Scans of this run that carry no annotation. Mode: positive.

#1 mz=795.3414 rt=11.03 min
mz,intensity
122.034,67
144.988,66
147.003,69
170.066,61
213.023,61
222.165,65
259.057,76
263.025,63
304.076,73
309.186,61
324.168,58
371.115,74
392.154,58
410.312,62
414.130,84
419.216,81
438.230,62
452.145,68
464.190,91
484.318,71
533.338,60
565.663,80
682.357,61
693.150,65
705.347,156
706.361,81
749.342,70
795.342,999

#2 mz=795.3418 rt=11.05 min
mz,intensity
96.091,80
127.027,88
197.082,106
209.124,72
226.146,72
231.073,63
233.055,65
236.996,62
277.102,64
277.225,85
304.089,92
305.084,72
336.148,62
367.283,91
370.258,64
419.232,73
421.143,63
439.995,67
451.151,196
451.195,63
452.177,70
523.044,84
697.271,67
705.352,175
778.563,72
793.393,65
793.515,62
795.333,999

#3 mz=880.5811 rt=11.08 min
mz,intensity
123.116,72
135.103,48
155.079,79
188.092,93
206.100,99
220.041,74
234.126,44
246.961,48
250.044,62
257.147,50
282.110,45
298.149,65
304.086,100
309.080,56
311.277,62
339.285,50
367.248,46
381.356,45
575.501,719
576.500,259
577.512,999
578.518,241
579.534,117
795.556,43
797.521,62
824.533,47
877.531,48
878.575,65

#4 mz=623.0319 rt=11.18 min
mz,intensity
269.939,36
287.948,49
289.944,77
309.951,40
311.944,35
329.954,42
331.952,111
333.946,36
351.958,84
353.955,33
393.971,201
395.964,42
411.983,33
413.976,111
415.971,110
455.988,189
457.981,69
475.993,220
477.987,329
478.994,34
540.005,894
541.005,102
558.017,215
559.022,36
623.031,999

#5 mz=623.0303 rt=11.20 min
mz,intensity
287.944,46
289.941,75
290.927,43
311.950,36
329.953,40
331.951,115
351.960,85
373.964,43
393.970,213
413.976,120
415.970,105
455.984,131
457.984,59
475.991,221
477.991,330
478.987,47
540.008,799
541.016,111
558.018,267
623.033,999

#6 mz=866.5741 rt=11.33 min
mz,intensity
97.100,41
151.116,33
165.165,33
206.105,31
220.033,70
233.176,42
234.227,35
236.024,34
239.240,79
265.085,39
299.257,44
304.076,103
307.275,29
321.138,30
404.345,29
477.401,34
486.175,33
540.213,34
561.496,37
563.500,999
564.506,456
565.501,71
565.541,37
589.552,33
750.288,32
782.539,62
831.395,33
866.569,105

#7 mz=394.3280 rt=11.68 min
mz,intensity
120.082,37
121.107,34
124.031,41
131.033,43
147.047,33
150.022,32
161.135,43
165.055,39
168.105,46
176.118,32
178.135,31
183.053,31
209.076,33
214.046,35
234.161,33
246.155,31
251.089,37
268.103,36
281.133,36
298.292,33
324.745,38
327.213,36
336.223,141
349.280,33
352.177,34
361.874,32
392.314,108
394.329,999

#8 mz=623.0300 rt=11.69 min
mz,intensity
168.006,36
274.933,36
287.947,55
289.943,76
329.958,36
331.954,83
333.953,39
351.963,66
353.955,40
393.970,205
413.978,149
415.972,160
455.987,161
457.976,41
475.994,195
477.987,318
478.995,53
540.006,905
541.010,114
558.016,324
623.033,999

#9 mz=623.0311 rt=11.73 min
mz,intensity
289.944,43
331.954,92
351.961,53
353.953,36
393.972,211
395.967,49
413.973,101
415.970,118
455.988,152
457.978,37
475.994,144
477.989,311
540.006,852
541.007,109
558.018,256
623.032,999

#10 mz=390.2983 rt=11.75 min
mz,intensity
107.084,29
118.906,22
124.087,22
147.122,27
149.132,38
153.130,28
163.081,21
176.153,18
178.123,18
189.072,23
189.126,23
207.149,20
225.041,19
227.105,22
236.164,20
281.121,26
286.151,22
291.170,19
296.063,21
299.053,59
299.205,19
316.061,18
330.113,20
330.216,19
331.217,33
344.142,18
375.294,19
390.304,999

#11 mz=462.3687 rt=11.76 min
mz,intensity
118.091,44
122.962,26
125.072,43
140.070,28
144.969,27
150.042,27
171.010,30
181.124,43
199.077,43
199.120,31
207.106,31
209.129,999
210.131,155
211.028,74
225.039,64
226.154,461
227.021,168
227.155,32
228.027,36
263.014,34
266.167,27
280.157,43
282.051,28
285.181,27
300.067,36
302.117,32
418.182,54
462.366,173

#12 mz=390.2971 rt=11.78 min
mz,intensity
110.095,41
118.907,35
132.015,38
137.059,33
144.075,31
149.023,62
150.033,46
151.036,31
165.108,31
187.072,27
189.069,31
191.077,29
207.152,28
215.057,27
222.108,29
225.049,44
231.046,34
233.089,27
249.176,33
251.127,36
267.155,48
282.137,34
329.245,35
331.217,33
370.291,52
373.287,28
388.238,28
390.298,999

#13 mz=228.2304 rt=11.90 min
mz,intensity
97.061,49
126.052,63
128.105,54
129.090,67
144.038,64
147.086,104
148.085,67
154.056,65
156.104,62
189.119,51
190.134,60
212.113,47
226.112,52
228.234,999

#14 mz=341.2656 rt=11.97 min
mz,intensity
109.068,93
113.060,82
121.100,54
132.013,64
137.111,64
145.062,64
165.023,67
172.095,74
173.129,86
185.064,53
192.069,67
205.121,63
206.027,55
207.169,53
208.077,72
210.118,68
229.010,52
233.138,71
255.201,61
266.233,53
267.228,55
280.230,101
294.157,72
295.041,54
296.137,59
314.164,61
324.318,53
341.264,999

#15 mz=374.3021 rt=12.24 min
mz,intensity
97.066,8
111.076,7
125.089,10
133.072,12
149.064,8
181.096,7
183.072,7
192.061,8
192.979,7
197.079,6
199.057,9
203.065,8
209.025,7
209.979,6
228.995,6
247.010,8
255.248,7
274.175,10
280.124,6
289.122,8
311.167,7
317.169,6
317.201,8
329.137,7
338.273,12
357.298,8
372.160,7
374.302,999

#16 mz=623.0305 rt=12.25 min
mz,intensity
204.975,37
247.929,36
289.943,74
290.930,37
291.940,36
331.952,93
351.962,73
353.958,50
393.971,192
395.972,51
413.976,210
415.972,118
455.986,175
457.980,64
475.995,219
477.989,285
478.987,52
540.007,839
541.015,117
558.015,274
623.033,999

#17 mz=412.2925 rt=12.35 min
mz,intensity
123.079,37
156.115,31
159.048,41
161.125,30
175.076,27
175.968,34
176.995,34
181.064,38
187.122,29
191.046,36
202.045,27
207.145,43
212.195,29
217.106,27
240.173,33
266.101,41
282.274,31
305.191,36
311.093,34
312.292,31
330.129,31
337.305,33
360.020,33
368.252,52
374.286,39
376.316,999
377.322,270
378.324,32

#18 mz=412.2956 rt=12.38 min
mz,intensity
114.058,22
131.085,18
153.063,30
159.096,21
160.046,18
168.072,20
178.133,19
203.053,28
207.101,20
226.032,21
237.149,18
278.132,27
281.091,21
281.122,21
282.286,21
291.167,19
297.195,19
323.144,18
345.010,22
348.316,20
366.314,20
373.167,26
376.319,999
377.320,300
378.325,47
379.310,19
410.394,28
410.442,25

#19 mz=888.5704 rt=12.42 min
mz,intensity
95.082,20
127.038,36
163.154,21
164.066,14
188.098,18
237.099,16
242.146,15
285.157,16
295.019,17
299.262,90
299.307,14
300.261,76
301.260,47
308.047,22
337.152,15
403.994,14
495.205,17
523.478,32
524.471,35
525.484,33
589.518,81
645.347,241
646.352,76
647.342,27
729.556,14
770.311,20
884.517,18
888.576,999

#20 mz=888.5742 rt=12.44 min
mz,intensity
109.101,10
109.122,11
145.048,32
151.145,12
192.149,10
205.108,9
207.012,9
263.156,9
299.254,82
300.227,10
300.262,80
301.260,55
302.189,10
326.059,14
333.001,10
348.094,10
420.213,9
523.477,21
524.480,43
525.476,30
526.487,14
589.509,36
590.569,11
645.343,154
646.345,87
647.351,21
879.144,9
888.572,999

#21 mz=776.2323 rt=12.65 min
mz,intensity
101.059,64
110.075,73
133.087,61
149.048,108
184.074,68
223.064,455
225.047,145
239.093,56
281.049,140
285.009,290
287.017,62
297.090,94
299.060,810
300.059,117
341.021,75
355.070,999
356.068,193
357.065,121
359.027,408
360.034,144
361.034,99
371.106,343
373.089,79
374.082,71
416.028,70
429.091,256
430.093,67
431.103,68

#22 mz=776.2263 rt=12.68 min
mz,intensity
167.057,110
223.065,284
225.045,95
239.097,78
240.100,51
267.001,85
281.050,146
285.010,179
297.085,84
299.062,294
300.059,139
303.021,78
304.022,51
341.022,102
355.070,999
356.066,181
357.069,145
359.034,421
360.033,148
371.102,220
372.101,83
373.097,116
415.038,74
416.035,54
429.094,183
430.095,82
445.120,94
503.107,53

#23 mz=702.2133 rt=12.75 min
mz,intensity
167.056,245
223.063,424
224.061,167
225.046,280
266.993,140
281.053,169
285.010,427
294.274,119
297.085,130
299.061,696
300.061,277
303.027,107
341.018,225
355.070,999
356.070,509
357.063,216
359.029,654
360.028,283
361.022,269
371.102,279
373.078,247
374.076,124
429.085,421
430.086,112
431.092,106
445.125,105
563.500,433
564.524,105

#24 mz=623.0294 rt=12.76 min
mz,intensity
125.990,94
204.971,43
269.937,55
289.944,89
290.930,50
291.943,44
331.953,111
349.972,63
351.960,50
393.970,194
411.984,53
413.977,114
415.974,135
416.962,44
455.987,114
457.989,55
475.994,159
477.993,409
478.994,54
540.005,884
541.010,146
558.016,326
559.035,60
623.034,999

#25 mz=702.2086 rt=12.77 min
mz,intensity
123.045,81
167.056,171
223.067,363
224.058,84
225.046,210
239.239,93
266.994,138
281.050,195
285.012,207
297.067,85
297.094,87
299.064,422
300.057,165
301.062,113
341.017,108
355.070,999
356.073,213
357.068,230
359.024,438
360.026,207
371.100,257
372.095,90
373.088,112
429.092,158
430.105,135
431.088,102
445.122,110
563.503,425

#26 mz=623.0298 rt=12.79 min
mz,intensity
125.990,45
245.939,65
246.980,38
247.927,42
269.933,37
287.954,50
289.943,73
290.930,47
292.925,38
331.955,120
351.960,40
353.959,43
373.967,40
393.969,129
413.977,154
415.976,133
455.987,142
457.984,47
475.991,222
477.993,418
478.990,47
540.005,887
541.011,100
558.016,365
559.016,56
623.032,999

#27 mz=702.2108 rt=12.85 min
mz,intensity
149.042,71
167.055,124
223.062,566
224.065,113
225.042,219
266.996,82
281.047,110
285.008,278
286.014,132
299.062,617
300.060,295
301.057,83
303.014,105
341.015,98
355.070,999
356.066,433
357.064,215
358.064,86
359.028,735
360.029,307
361.024,108
371.104,137
372.102,92
373.089,113
429.085,276
430.086,125
431.082,74
445.129,86

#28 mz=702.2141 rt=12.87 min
mz,intensity
167.054,137
223.062,485
224.064,159
225.041,243
226.043,70
267.000,75
281.050,100
285.010,259
287.012,59
297.084,130
299.060,475
300.063,169
301.061,68
303.022,63
341.019,140
355.069,999
356.071,300
357.067,176
359.025,473
360.024,97
361.025,121
371.098,273
372.098,100
373.086,87
429.087,219
430.087,97
431.084,58
446.122,51

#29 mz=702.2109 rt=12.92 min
mz,intensity
167.055,160
223.063,406
224.065,93
225.042,250
266.997,77
268.974,50
281.051,117
285.009,284
286.009,86
297.080,85
299.061,639
300.062,154
301.059,90
303.019,83
341.017,130
355.070,999
356.072,334
357.069,214
359.027,490
360.029,163
361.026,86
371.099,209
372.102,101
373.082,95
429.088,224
430.089,87
431.091,55
445.122,53

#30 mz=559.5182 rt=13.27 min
mz,intensity
109.066,52
121.065,40
137.099,56
141.085,37
169.114,69
206.150,52
210.080,39
215.113,40
284.996,43
291.162,38
303.075,44
305.178,44
311.091,60
322.236,45
322.326,55
327.089,42
448.310,55
517.187,43
557.409,55
559.525,999

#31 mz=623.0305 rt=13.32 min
mz,intensity
204.981,63
230.921,44
248.979,82
267.945,42
289.942,53
290.921,45
331.951,120
333.956,67
351.952,81
373.962,59
374.021,56
393.971,119
395.963,46
413.972,70
415.979,99
435.985,48
455.990,153
457.978,107
459.007,51
475.993,190
477.002,54
477.991,287
478.983,48
540.007,999
541.018,82
558.020,326
558.272,44
623.033,868

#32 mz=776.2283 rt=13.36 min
mz,intensity
167.052,169
207.033,58
223.063,185
224.063,47
225.042,96
239.093,64
281.051,140
285.009,218
286.009,91
287.008,46
297.086,88
299.060,500
300.059,119
303.017,84
341.013,55
342.008,49
355.071,999
356.065,211
357.063,135
359.027,500
360.027,133
361.024,75
371.103,354
372.099,84
373.086,175
429.090,173
430.087,91
431.093,48

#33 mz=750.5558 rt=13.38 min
mz,intensity
109.097,67
117.088,68
132.986,73
136.061,55
147.119,71
149.132,67
197.073,74
203.107,82
203.130,96
223.162,62
229.138,100
236.060,56
245.100,60
261.172,111
271.043,60
291.234,56
295.139,76
315.191,57
350.213,65
357.143,85
452.184,59
458.256,61
472.321,59
607.378,63
689.464,61
748.244,90
748.537,59
750.549,999

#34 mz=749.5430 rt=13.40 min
mz,intensity
123.115,38
131.093,35
151.070,35
153.083,43
164.001,32
193.172,38
197.080,65
198.081,84
208.114,38
212.098,30
213.128,29
235.137,29
237.110,36
243.203,27
247.198,27
261.168,30
297.084,32
334.203,27
363.185,34
377.224,37
479.384,27
545.039,35
551.335,28
613.249,27
677.358,33
747.368,27
747.527,29
749.547,999

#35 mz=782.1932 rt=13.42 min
mz,intensity
223.066,353
224.067,195
225.051,187
281.050,267
285.012,226
286.013,270
287.006,222
299.064,585
300.066,226
301.058,308
343.015,159
355.071,712
356.069,779
357.067,999
358.068,380
359.024,132
359.059,152
360.028,305
361.029,436
362.027,190
371.099,156
372.099,233
373.095,426
374.095,232
431.086,297
432.093,158
447.124,146
782.190,833

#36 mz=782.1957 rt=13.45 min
mz,intensity
149.044,160
223.067,223
225.048,199
225.066,174
285.008,206
286.012,126
287.003,144
299.064,412
300.066,159
301.059,426
302.059,146
343.010,134
355.069,786
356.069,653
357.066,999
358.061,367
359.030,350
359.066,236
360.029,297
361.026,410
362.029,193
371.097,182
373.101,266
375.065,115
375.086,139
430.090,142
431.077,135
782.187,721

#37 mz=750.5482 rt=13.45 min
mz,intensity
97.109,149
106.967,111
117.095,158
136.042,164
145.079,129
151.107,143
164.003,122
184.080,147
197.078,255
209.093,116
253.129,141
285.000,165
287.153,125
333.185,129
395.251,158
401.344,162
419.223,162
431.080,149
503.235,146
520.180,111
530.207,120
607.396,113
659.258,128
713.389,146
719.589,156
747.536,204
748.480,125
750.550,999

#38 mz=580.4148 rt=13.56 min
mz,intensity
124.118,57
132.107,70
150.054,44
156.173,58
219.076,46
247.125,50
266.120,44
281.293,99
296.094,53
317.272,47
321.181,49
350.218,56
362.233,59
365.219,49
377.262,44
380.230,62
400.105,49
435.212,44
462.011,61
472.304,61
489.211,67
501.185,64
538.579,58
541.305,55
547.458,58
577.341,63
578.662,67
580.418,999

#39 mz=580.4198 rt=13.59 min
mz,intensity
133.026,40
167.038,54
173.136,34
179.084,40
181.089,44
194.040,38
206.209,40
226.181,105
233.109,36
237.112,39
263.024,40
265.106,34
275.069,45
282.279,43
299.109,37
306.094,49
325.078,34
327.333,33
371.170,37
380.237,125
381.240,52
418.988,44
450.386,33
467.309,51
520.321,48
541.462,41
578.661,119
580.416,999

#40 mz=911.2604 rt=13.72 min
mz,intensity
149.046,109
167.055,382
221.083,177
225.044,270
227.038,158
239.094,730
240.095,247
281.046,136
285.008,179
299.060,607
300.062,296
301.060,335
341.017,151
355.069,999
356.072,543
357.069,632
358.066,158
359.030,414
360.032,227
361.024,376
362.024,127
416.035,156
417.031,165
420.990,165
429.090,506
430.089,451
431.089,493
432.091,183

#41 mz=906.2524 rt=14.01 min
mz,intensity
167.057,109
204.095,77
225.042,334
239.097,570
240.097,87
281.052,159
299.064,476
300.062,173
301.066,118
303.023,108
341.017,118
355.068,999
356.074,319
357.066,223
359.023,319
360.027,115
361.029,150
369.124,87
373.081,136
415.032,122
417.041,116
419.003,80
429.087,559
430.089,241
431.087,179
475.001,104
503.102,135
904.112,112

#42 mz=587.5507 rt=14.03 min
mz,intensity
132.993,67
145.021,70
151.101,62
158.959,72
168.021,98
172.072,81
176.069,141
216.921,169
217.048,64
219.014,66
251.041,72
261.136,109
267.012,69
280.992,86
285.002,66
285.988,68
286.880,70
288.976,104
293.203,64
296.051,76
306.978,122
320.297,65
323.123,69
325.184,78
357.976,78
458.243,68
585.441,164
587.549,999

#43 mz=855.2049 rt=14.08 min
mz,intensity
216.919,50
217.103,55
226.950,92
234.896,45
251.029,70
285.018,43
286.015,45
299.063,131
300.071,48
301.049,45
312.032,61
352.961,53
355.072,283
356.073,113
357.066,196
358.067,70
359.032,143
361.016,100
371.105,63
372.097,66
400.999,44
402.831,64
429.092,56
430.094,46
431.095,48
851.591,45
853.602,58
855.206,999

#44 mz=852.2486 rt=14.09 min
mz,intensity
167.051,117
216.916,135
223.063,238
225.057,155
226.044,90
226.950,129
251.042,112
268.973,170
281.051,83
285.002,102
297.084,162
299.061,415
300.064,126
341.019,104
355.073,999
356.072,345
357.065,199
359.033,199
361.025,124
371.099,182
372.107,131
373.092,294
374.095,151
417.058,87
431.079,92
445.118,97
447.105,83
466.884,93

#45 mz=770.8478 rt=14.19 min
mz,intensity
124.938,11
158.964,172
226.951,999
227.955,36
228.962,11
294.938,75
362.925,259
363.932,24
430.914,181
498.897,18
566.885,22

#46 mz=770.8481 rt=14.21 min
mz,intensity
158.963,155
226.951,999
227.951,25
294.939,81
362.925,289
363.928,14
430.913,177
431.913,10
498.901,23
566.883,26

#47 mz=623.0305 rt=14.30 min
mz,intensity
125.993,30
168.003,38
245.941,35
269.934,35
274.934,29
289.942,55
290.929,32
291.942,41
331.956,52
333.949,34
349.958,31
351.954,84
373.965,52
393.967,167
413.974,87
415.965,98
455.984,139
475.994,121
477.988,224
478.987,58
540.005,606
541.009,60
558.019,208
623.030,999

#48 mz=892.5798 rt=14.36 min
mz,intensity
97.104,71
120.085,56
154.023,84
188.088,93
206.101,59
220.034,242
262.149,67
263.011,67
264.087,66
268.052,59
274.143,60
299.256,71
304.079,155
313.147,54
326.055,64
327.062,75
357.136,58
530.249,57
548.072,55
575.491,72
589.518,999
590.524,362
591.533,192
593.139,63
793.950,56
874.581,57
888.586,68
892.574,74

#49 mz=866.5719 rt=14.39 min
mz,intensity
104.902,65
130.125,65
206.103,76
220.039,171
228.817,63
239.252,68
286.060,69
292.180,79
295.118,71
317.163,73
328.218,65
476.784,64
489.999,70
547.267,82
563.505,999
564.503,315
565.507,73
582.517,64
588.412,94
601.094,74
615.919,76
663.134,71
698.028,65
766.841,71
782.513,109
832.550,63
849.577,67
864.346,88

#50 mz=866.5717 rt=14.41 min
mz,intensity
109.102,54
111.085,60
140.066,51
143.118,53
179.099,63
187.104,57
188.093,118
268.065,65
304.076,50
308.113,73
314.277,50
328.164,53
426.240,49
458.994,52
502.064,66
521.282,60
535.050,49
563.503,999
564.513,451
565.516,69
572.992,50
600.818,49
630.767,53
644.806,49
656.162,57
727.968,54
780.501,55
783.519,57

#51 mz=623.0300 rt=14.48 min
mz,intensity
269.934,38
287.944,50
289.942,66
290.924,43
329.957,39
331.955,144
333.948,53
351.960,75
353.952,38
393.968,203
395.964,51
413.976,109
415.973,112
455.988,190
457.986,86
475.994,234
477.988,375
478.984,43
540.007,923
541.008,123
558.017,286
559.011,55
623.033,999

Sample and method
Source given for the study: Colostethus panamansis
Instrument: maXis
This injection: setting: ventral skin; medium: R2A broth; extract: ethyl acetate
Data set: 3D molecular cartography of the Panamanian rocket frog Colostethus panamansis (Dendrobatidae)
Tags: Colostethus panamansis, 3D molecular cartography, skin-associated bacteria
